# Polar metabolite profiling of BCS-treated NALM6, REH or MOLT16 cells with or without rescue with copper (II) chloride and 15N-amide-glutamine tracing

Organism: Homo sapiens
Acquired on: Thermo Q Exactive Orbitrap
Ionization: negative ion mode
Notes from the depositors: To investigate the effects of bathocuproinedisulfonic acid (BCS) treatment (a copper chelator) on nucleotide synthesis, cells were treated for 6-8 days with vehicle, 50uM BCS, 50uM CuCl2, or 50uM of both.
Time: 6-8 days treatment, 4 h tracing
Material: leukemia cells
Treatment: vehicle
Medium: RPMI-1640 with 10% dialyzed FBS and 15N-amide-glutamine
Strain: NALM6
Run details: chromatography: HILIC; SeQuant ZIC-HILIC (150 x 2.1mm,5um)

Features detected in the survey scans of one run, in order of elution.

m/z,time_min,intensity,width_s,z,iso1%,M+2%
395.762,5.73,1.0e6,4,-,-,-
258.012,5.76,1.6e6,6,-,-,-
242.005,5.76,1.3e6,5,-,-,-
205.983,5.76,1.0e6,6,-,-,-
310.978,5.76,8.7e5,4,-,-,-
306.839,5.78,1.1e6,4,-,-,-
167.989,5.78,7.9e5,6,-,-,-
230.010,5.81,9.9e5,6,-,-,-
270.043,5.83,3.3e5,6,-,-,-
394.751,5.83,2.4e6,4,-,-,-
148.996,5.83,2.2e6,34,-,-,-
165.994,5.83,1.2e6,22,-,-,-
215.988,5.83,9.0e5,6,-,-,-
151.995,5.83,7.5e5,7,-,-,-
258.873,5.83,7.1e5,12,-,-,-
594.979,5.85,1.4e6,6,-,-,-
246.006,5.86,2.5e6,19,-,-,-
122.009,5.86,1.7e6,29,-,-,-
126.970,5.86,1.2e6,22,-,-,-
166.986,5.86,1.2e6,15,-,-,-
258.029,5.86,4.8e5,6,-,-,-
137.106,5.88,2.2e6,19,-,-,-
139.011,5.88,1.5e6,17,-,-,-
261.974,5.88,1.4e6,10,-,-,-
122.996,5.88,7.4e5,6,-,-,-
80.965,5.90,2.1e6,22,-,-,-
184.004,5.90,1.1e6,10,-,-,-
394.924,5.90,9.9e5,7,-,-,-
258.023,5.90,9.9e5,3,-,-,-
261.991,5.90,7.8e5,6,-,-,-
395.016,5.90,5.9e5,9,-,-,-
184.997,5.90,5.6e5,6,-,-,-
262.978,5.90,4.9e5,7,-,-,-
368.010,5.92,2.6e6,41,-,-,-
140.992,5.93,1.1e6,6,-,-,-
365.999,5.93,9.3e5,9,-,-,-
258.876,5.93,5.1e5,8,-,-,-
176.019,5.93,4.1e5,7,-,-,-
168.047,5.95,9.2e5,15,-,-,-
258.024,5.95,9.0e5,4,-,-,-
